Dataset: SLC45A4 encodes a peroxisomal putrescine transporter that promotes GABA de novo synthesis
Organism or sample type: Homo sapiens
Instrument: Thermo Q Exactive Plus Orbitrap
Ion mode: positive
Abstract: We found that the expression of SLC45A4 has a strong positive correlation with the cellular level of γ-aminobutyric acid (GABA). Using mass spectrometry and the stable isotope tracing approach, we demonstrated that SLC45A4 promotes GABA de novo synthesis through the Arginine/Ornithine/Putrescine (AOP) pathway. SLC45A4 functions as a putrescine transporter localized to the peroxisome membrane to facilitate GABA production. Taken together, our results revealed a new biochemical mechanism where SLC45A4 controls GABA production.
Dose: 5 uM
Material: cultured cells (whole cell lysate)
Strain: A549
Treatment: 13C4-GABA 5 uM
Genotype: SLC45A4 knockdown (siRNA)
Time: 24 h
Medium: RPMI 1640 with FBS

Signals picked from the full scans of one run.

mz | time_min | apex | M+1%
290.928 | 3.15 | 1.4e5 | 23
198.965 | 3.15 | 7.6e4 | -
310.862 | 3.15 | 5.8e4 | -
200.962 | 3.15 | 5.7e4 | -
82.945 | 3.15 | 5.3e4 | -
274.951 | 3.15 | 4.3e4 | -
271.092 | 3.15 | 4.2e4 | -
308.865 | 3.15 | 4.0e4 | -
217.894 | 3.15 | 3.5e4 | -
276.948 | 3.15 | 3.4e4 | -
312.859 | 3.15 | 3.2e4 | -
358.200 | 3.15 | 3.1e4 | -
209.987 | 3.16 | 2.4e5 | -
266.884 | 3.16 | 5.6e4 | -
718.020 | 3.16 | 5.6e4 | -
268.881 | 3.16 | 5.1e4 | -
252.903 | 3.16 | 3.4e4 | -
250.906 | 3.16 | 3.1e4 | -
158.981 | 3.16 | 2.5e5 | -
211.984 | 3.16 | 1.8e5 | -
293.930 | 3.16 | 3.2e4 | -
168.960 | 3.17 | 2.5e5 | -
213.981 | 3.17 | 3.4e4 | -
115.958 | 3.18 | 1.5e5 | -
174.994 | 3.18 | 1.1e5 | -
247.092 | 3.18 | 3.7e4 | -
716.023 | 3.18 | 3.7e4 | -
170.957 | 3.18 | 1.7e5 | -
186.971 | 3.18 | 4.8e4 | -
188.968 | 3.18 | 3.2e4 | -
256.014 | 3.19 | 3.0e4 | -
121.148 | 3.24 | 5.6e4 | -
554.056 | 3.24 | 3.9e4 | -
710.069 | 3.25 | 4.3e4 | -
718.056 | 3.25 | 3.0e4 | -
712.066 | 3.25 | 7.8e4 | -
179.040 | 3.25 | 5.9e4 | -
391.053 | 3.25 | 4.1e4 | -
283.049 | 3.25 | 3.6e4 | -
177.043 | 3.26 | 6.1e4 | -
338.049 | 3.27 | 2.2e5 | -
719.056 | 3.27 | 1.8e5 | -
446.053 | 3.27 | 6.3e4 | -
285.046 | 3.27 | 5.6e4 | -
552.059 | 3.27 | 5.0e4 | -
340.047 | 3.27 | 1.8e5 | -
707.074 | 3.27 | 1.1e5 | -
721.053 | 3.27 | 6.3e4 | -
444.056 | 3.27 | 5.6e4 | -
448.050 | 3.27 | 3.7e4 | -
551.061 | 3.27 | 3.6e4 | -
336.052 | 3.28 | 1.2e5 | -
393.050 | 3.28 | 4.2e4 | -
553.058 | 3.29 | 4.7e4 | -
176.991 | 3.29 | 4.5e4 | -
342.044 | 3.30 | 7.1e4 | -
223.096 | 3.31 | 3.6e4 | -
154.645 | 3.31 | 1.3e5 | -
287.043 | 3.31 | 3.5e4 | -
155.643 | 3.32 | 4.2e4 | -
316.226 | 3.32 | 3.0e4 | -
537.878 | 3.35 | 1.9e5 | -
552.909 | 3.35 | 1.1e5 | -
152.116 | 3.36 | 3.9e4 | -
569.936 | 3.44 | 6.7e4 | -
538.880 | 3.44 | 4.3e4 | -
174.957 | 3.50 | 3.2e4 | -
184.030 | 3.50 | 3.0e4 | -
194.009 | 3.51 | 1.2e5 | -
132.089 | 3.52 | 3.0e4 | -
196.007 | 3.53 | 9.0e4 | -
117.955 | 3.53 | 4.7e4 | -
720.018 | 3.53 | 3.6e4 | -
154.980 | 3.55 | 6.3e4 | -
172.955 | 3.55 | 3.1e4 | -
273.167 | 3.57 | 7.7e4 | -
200.962 | 3.59 | 5.8e4 | -
141.066 | 3.59 | 3.0e4 | -
132.984 | 3.59 | 5.8e4 | -
532.160 | 3.59 | 3.0e4 | -
152.983 | 3.60 | 7.3e4 | -
82.945 | 3.60 | 4.4e4 | -
250.906 | 3.60 | 3.5e4 | -
157.987 | 3.60 | 3.9e4 | -
240.144 | 3.60 | 3.4e4 | -
268.881 | 3.61 | 4.9e4 | -
170.117 | 3.62 | 5.6e4 | -
216.945 | 3.62 | 4.0e4 | -
266.884 | 3.62 | 5.6e4 | -
310.862 | 3.62 | 5.1e4 | -
252.903 | 3.62 | 3.4e4 | -
290.928 | 3.63 | 1.4e5 | 22
245.995 | 3.63 | 4.4e4 | -
258.169 | 3.63 | 3.8e4 | -
308.865 | 3.63 | 3.2e4 | -
328.836 | 3.63 | 3.2e4 | -
183.101 | 3.63 | 3.0e4 | -
338.341 | 3.64 | 1.7e5 | 28
80.948 | 3.64 | 1.1e5 | -
184.096 | 3.64 | 3.0e4 | -
383.399 | 3.64 | 3.0e4 | -
198.965 | 3.64 | 7.5e4 | -
174.010 | 3.64 | 5.0e4 | -
324.842 | 3.64 | 4.6e4 | -
209.153 | 3.64 | 4.4e4 | -
292.925 | 3.65 | 1.0e5 | -
204.968 | 3.65 | 6.4e4 | -
326.839 | 3.65 | 6.1e4 | -
274.951 | 3.65 | 5.2e4 | -
251.046 | 3.65 | 3.8e4 | -
196.118 | 3.65 | 3.6e4 | -
218.936 | 3.65 | 3.3e4 | -
214.180 | 3.65 | 3.0e4 | -
186.112 | 3.65 | 3.9e4 | -
173.128 | 3.65 | 3.2e4 | -
215.125 | 3.66 | 1.0e5 | -
221.900 | 3.66 | 3.8e4 | -
276.948 | 3.66 | 3.3e4 | -
216.939 | 3.67 | 1.6e5 | -
214.942 | 3.67 | 2.4e5 | -
173.916 | 3.67 | 2.2e5 | -
175.913 | 3.67 | 1.4e5 | -
199.957 | 3.67 | 6.3e4 | -
309.857 | 3.67 | 3.8e4 | -
128.071 | 3.67 | 3.1e4 | -
314.973 | 3.68 | 1.8e5 | -
231.874 | 3.68 | 9.3e4 | -
273.946 | 3.68 | 7.5e4 | -
316.970 | 3.68 | 5.6e4 | -
190.848 | 3.68 | 5.1e4 | -
307.860 | 3.68 | 3.7e4 | -
235.868 | 3.68 | 3.4e4 | -
233.871 | 3.69 | 8.3e4 | -
229.199 | 3.69 | 4.5e4 | -
358.200 | 3.69 | 3.7e4 | -
194.154 | 3.69 | 3.2e4 | -
205.097 | 3.69 | 2.6e5 | -
192.845 | 3.69 | 4.8e4 | -
419.274 | 3.71 | 1.2e5 | -
188.070 | 3.71 | 8.0e4 | -
206.100 | 3.71 | 3.5e4 | -
297.935 | 3.72 | 4.0e4 | -
203.091 | 3.72 | 4.9e4 | -
98.072 | 3.72 | 4.0e4 | -
229.068 | 3.72 | 3.0e4 | -
159.091 | 3.73 | 1.7e5 | -
153.090 | 3.73 | 4.0e4 | -
267.195 | 3.73 | 3.3e4 | -
140.037 | 3.74 | 1.8e5 | -
332.133 | 3.74 | 3.9e4 | -
298.995 | 3.74 | 8.4e4 | -
222.112 | 3.74 | 3.2e4 | -
371.044 | 3.75 | 6.2e4 | -
404.957 | 3.75 | 4.5e4 | -
271.060 | 3.75 | 4.3e4 | -
272.079 | 3.75 | 1.4e5 | -
311.031 | 3.75 | 4.6e4 | -
353.016 | 3.75 | 3.8e4 | -
431.065 | 3.75 | 3.1e4 | -
545.144 | 3.75 | 3.0e4 | -
412.070 | 3.76 | 7.9e4 | -
401.206 | 3.77 | 3.9e4 | -
185.164 | 3.78 | 4.1e4 | -
190.050 | 3.80 | 4.9e4 | -
180.950 | 3.83 | 3.6e4 | -
197.960 | 3.85 | 1.9e5 | -
331.905 | 3.85 | 3.9e4 | -
162.969 | 3.85 | 3.5e4 | -
227.069 | 3.86 | 3.1e4 | -
272.962 | 3.86 | 3.1e4 | -
264.054 | 3.88 | 5.9e4 | -
154.005 | 3.89 | 9.0e4 | -
175.001 | 3.89 | 7.8e4 | -
120.081 | 3.90 | 2.5e5 | -
159.970 | 3.90 | 3.8e4 | -
208.075 | 3.90 | 3.2e4 | -
238.987 | 3.90 | 5.4e4 | -
173.078 | 3.91 | 1.2e5 | -
205.993 | 3.91 | 4.7e4 | -
180.950 | 3.91 | 3.3e4 | -
233.157 | 3.91 | 5.9e4 | -
182.026 | 3.92 | 9.2e4 | -
444.379 | 3.92 | 8.1e4 | -
256.984 | 3.92 | 5.1e4 | -
314.923 | 3.93 | 3.3e4 | -
205.998 | 3.94 | 3.2e4 | -
214.987 | 3.95 | 1.8e5 | -
552.909 | 3.95 | 1.7e5 | 20
223.058 | 3.95 | 7.7e4 | -
176.996 | 3.95 | 3.2e4 | -
578.904 | 3.95 | 2.1e5 | 22
167.089 | 3.95 | 1.2e5 | -
569.936 | 3.95 | 1.0e5 | -
535.882 | 3.95 | 7.5e4 | -
576.909 | 3.95 | 4.5e4 | -
260.044 | 3.95 | 4.1e4 | -
256.014 | 3.95 | 3.9e4 | -
202.994 | 3.96 | 8.0e4 | -
165.091 | 3.97 | 4.2e4 | -
168.052 | 3.97 | 3.7e4 | -
193.002 | 3.97 | 3.1e4 | -
355.949 | 3.98 | 3.2e4 | -
189.018 | 3.99 | 3.2e4 | -
242.052 | 4.00 | 8.2e4 | -
158.972 | 4.00 | 4.2e4 | -
204.016 | 4.00 | 4.2e4 | -
325.019 | 4.00 | 3.2e4 | -
147.080 | 4.00 | 6.5e4 | -
203.995 | 4.01 | 1.0e5 | -
206.077 | 4.01 | 2.0e5 | -
339.017 | 4.01 | 1.9e5 | -
183.024 | 4.01 | 9.9e4 | -
180.951 | 4.01 | 3.2e4 | -
225.072 | 4.02 | 1.8e5 | -
166.054 | 4.02 | 1.4e5 | -
202.000 | 4.02 | 3.5e4 | -
167.964 | 4.02 | 3.3e4 | -
206.992 | 4.03 | 2.5e5 | 13
104.993 | 4.03 | 2.4e5 | -
169.105 | 4.03 | 3.6e4 | -
141.998 | 4.03 | 3.1e4 | -
184.045 | 4.03 | 2.2e5 | -
157.974 | 4.03 | 9.5e4 | -
143.995 | 4.03 | 9.1e4 | -
163.968 | 4.03 | 8.9e4 | -
165.965 | 4.03 | 4.5e4 | -
238.943 | 4.03 | 4.0e4 | -
126.022 | 4.03 | 3.7e4 | -
282.013 | 4.04 | 7.7e4 | -
256.964 | 4.04 | 5.9e4 | -
202.056 | 4.04 | 5.6e4 | -
202.013 | 4.04 | 3.2e4 | -
197.992 | 4.04 | 3.1e4 | -
323.039 | 4.05 | 9.7e4 | -
124.024 | 4.05 | 2.3e5 | 13
255.980 | 4.05 | 1.1e5 | -
142.035 | 4.05 | 1.1e5 | -
158.996 | 4.05 | 8.8e4 | -
297.007 | 4.05 | 7.4e4 | -
186.043 | 4.05 | 4.3e4 | -
168.025 | 4.05 | 3.9e4 | -
130.097 | 4.06 | 4.5e4 | -
240.002 | 4.06 | 3.9e4 | -
209.052 | 4.06 | 3.2e4 | -
201.026 | 4.06 | 1.1e5 | -
139.018 | 4.06 | 5.0e4 | -
142.976 | 4.06 | 3.6e4 | -
177.007 | 4.07 | 4.7e4 | -
183.032 | 4.07 | 4.6e4 | -
97.992 | 4.08 | 4.3e4 | -
112.979 | 4.08 | 4.1e4 | -
382.968 | 4.09 | 3.8e4 | -
341.991 | 4.09 | 3.8e4 | -
296.206 | 4.09 | 3.6e4 | -
213.970 | 4.10 | 3.5e4 | -
225.029 | 4.11 | 1.8e5 | -
364.016 | 4.14 | 3.7e4 | -
341.942 | 4.16 | 3.0e4 | -
238.937 | 4.20 | 6.1e4 | -
88.051 | 4.22 | 6.7e4 | -
557.915 | 4.24 | 4.4e4 | -
167.169 | 4.25 | 1.2e5 | -
540.889 | 4.25 | 8.6e4 | -
322.990 | 4.27 | 4.8e4 | -
133.105 | 4.28 | 1.5e5 | -
121.124 | 4.28 | 4.9e4 | -
255.118 | 4.28 | 3.1e4 | -
313.333 | 4.28 | 1.9e5 | 49
293.078 | 4.28 | 5.8e4 | -
271.096 | 4.28 | 5.7e4 | -
174.149 | 4.31 | 1.7e5 | -
384.207 | 4.31 | 5.9e4 | -
320.341 | 4.32 | 7.1e4 | -
116.107 | 4.32 | 7.1e4 | -
292.284 | 4.33 | 5.1e4 | -
334.054 | 4.34 | 3.6e4 | -
320.843 | 4.36 | 3.5e4 | -
262.113 | 4.41 | 3.2e4 | -
365.135 | 4.42 | 6.7e4 | -
233.078 | 4.42 | 5.8e4 | -
302.973 | 4.42 | 3.0e4 | -
101.060 | 4.43 | 5.7e4 | -
252.180 | 4.44 | 5.0e4 | -
344.984 | 4.44 | 3.5e4 | -
322.185 | 4.46 | 2.4e5 | -
383.203 | 4.46 | 2.5e5 | -
299.110 | 4.48 | 5.5e4 | -
249.206 | 4.48 | 3.8e4 | -
265.176 | 4.48 | 3.2e4 | -
128.954 | 4.48 | 9.2e4 | -
337.104 | 4.48 | 7.1e4 | -
187.192 | 4.48 | 4.1e4 | -
388.211 | 4.49 | 2.7e5 | -
323.189 | 4.49 | 3.8e4 | -
324.951 | 4.49 | 3.4e4 | -
217.107 | 4.50 | 1.6e5 | -
107.120 | 4.50 | 6.3e4 | -
306.263 | 4.50 | 4.3e4 | -
180.159 | 4.50 | 3.3e4 | -
182.138 | 4.50 | 3.0e4 | -
114.128 | 4.51 | 1.5e5 | -
324.216 | 4.51 | 6.5e4 | -
115.118 | 4.51 | 6.3e4 | -
208.154 | 4.51 | 3.9e4 | -
284.098 | 4.52 | 7.6e4 | -
248.965 | 4.52 | 7.2e4 | -
91.441 | 4.52 | 5.1e4 | -
107.071 | 4.52 | 3.0e4 | -
284.185 | 4.53 | 2.3e5 | 17
261.109 | 4.53 | 1.9e5 | -
90.092 | 4.53 | 1.5e5 | -
125.986 | 4.53 | 5.9e4 | -
191.164 | 4.53 | 4.4e4 | -
183.078 | 4.53 | 3.1e4 | -
167.013 | 4.54 | 1.9e5 | -
160.133 | 4.54 | 1.2e5 | -
374.062 | 4.54 | 3.1e4 | -
372.065 | 4.54 | 3.0e4 | -
416.373 | 4.55 | 9.3e4 | -
207.989 | 4.55 | 8.3e4 | -
166.963 | 4.55 | 3.3e4 | -
159.185 | 4.56 | 7.1e4 | -
277.014 | 4.57 | 3.6e4 | -
184.097 | 4.57 | 3.0e4 | -
146.980 | 4.58 | 1.4e5 | -
353.000 | 4.58 | 5.9e4 | -
292.991 | 4.59 | 8.3e4 | -
252.015 | 4.59 | 8.3e4 | -
149.013 | 4.59 | 6.7e4 | -
236.038 | 4.59 | 4.9e4 | -
195.011 | 4.59 | 4.7e4 | -
368.978 | 4.59 | 9.0e4 | -
328.001 | 4.59 | 4.3e4 | -
398.988 | 4.59 | 3.4e4 | -
151.011 | 4.59 | 3.0e4 | -
98.060 | 4.61 | 3.1e4 | -
436.341 | 4.63 | 1.4e5 | -
389.214 | 4.65 | 7.1e4 | -
408.285 | 4.65 | 3.7e4 | -
437.345 | 4.70 | 4.4e4 | -
537.878 | 4.71 | 2.3e5 | 18
552.909 | 4.71 | 1.2e5 | -
540.889 | 4.71 | 8.5e4 | -
535.883 | 4.71 | 5.2e4 | -
432.387 | 4.71 | 5.1e4 | -
557.915 | 4.71 | 4.5e4 | -
293.078 | 4.74 | 5.2e4 | -
230.070 | 4.74 | 3.1e4 | -
255.118 | 4.75 | 3.4e4 | -
271.096 | 4.76 | 6.4e4 | -
329.243 | 4.76 | 5.7e4 | -
96.045 | 4.78 | 5.5e4 | -
133.105 | 4.79 | 2.0e5 | -
202.013 | 4.81 | 3.1e4 | -
214.987 | 4.82 | 1.5e5 | -
552.909 | 4.82 | 1.3e5 | -
578.905 | 4.82 | 1.3e5 | -
569.936 | 4.82 | 8.4e4 | -
262.165 | 4.85 | 4.6e4 | -
158.117 | 4.86 | 3.7e4 | -
166.122 | 4.87 | 6.1e4 | -
341.991 | 4.87 | 3.0e4 | -
242.099 | 4.88 | 5.3e4 | -
256.964 | 4.88 | 3.2e4 | -
224.979 | 4.89 | 1.4e5 | -
168.025 | 4.89 | 4.5e4 | -
408.229 | 4.89 | 3.1e4 | -
282.013 | 4.89 | 3.0e4 | -
209.052 | 4.92 | 3.2e4 | -
254.159 | 4.92 | 3.1e4 | -
225.029 | 4.92 | 1.8e5 | -
225.196 | 4.95 | 3.2e4 | -
97.992 | 4.96 | 3.0e4 | -
165.125 | 4.97 | 6.2e4 | -
164.119 | 4.97 | 3.0e4 | -
182.117 | 4.99 | 5.5e4 | -
368.264 | 5.00 | 4.2e4 | -
232.169 | 5.01 | 5.1e4 | -
219.142 | 5.01 | 4.8e4 | -
110.060 | 5.01 | 4.4e4 | -
431.384 | 5.02 | 1.9e5 | -
133.032 | 5.02 | 6.9e4 | -
270.279 | 5.02 | 3.3e4 | -
196.154 | 5.02 | 2.3e5 | -
278.108 | 5.02 | 5.0e4 | -
262.081 | 5.02 | 3.8e4 | -
142.086 | 5.02 | 3.2e4 | -
240.099 | 5.03 | 6.1e4 | -
297.103 | 5.03 | 3.9e4 | -
291.252 | 5.04 | 5.4e4 | -
256.076 | 5.04 | 9.0e4 | -
151.061 | 5.04 | 3.4e4 | -
142.976 | 5.04 | 3.3e4 | -
278.058 | 5.05 | 5.6e4 | -
129.139 | 5.05 | 3.6e4 | -
115.076 | 5.05 | 3.4e4 | -
157.102 | 5.05 | 2.8e5 | -
112.103 | 5.05 | 1.5e5 | -
211.096 | 5.05 | 6.2e4 | -
153.077 | 5.06 | 3.4e4 | -
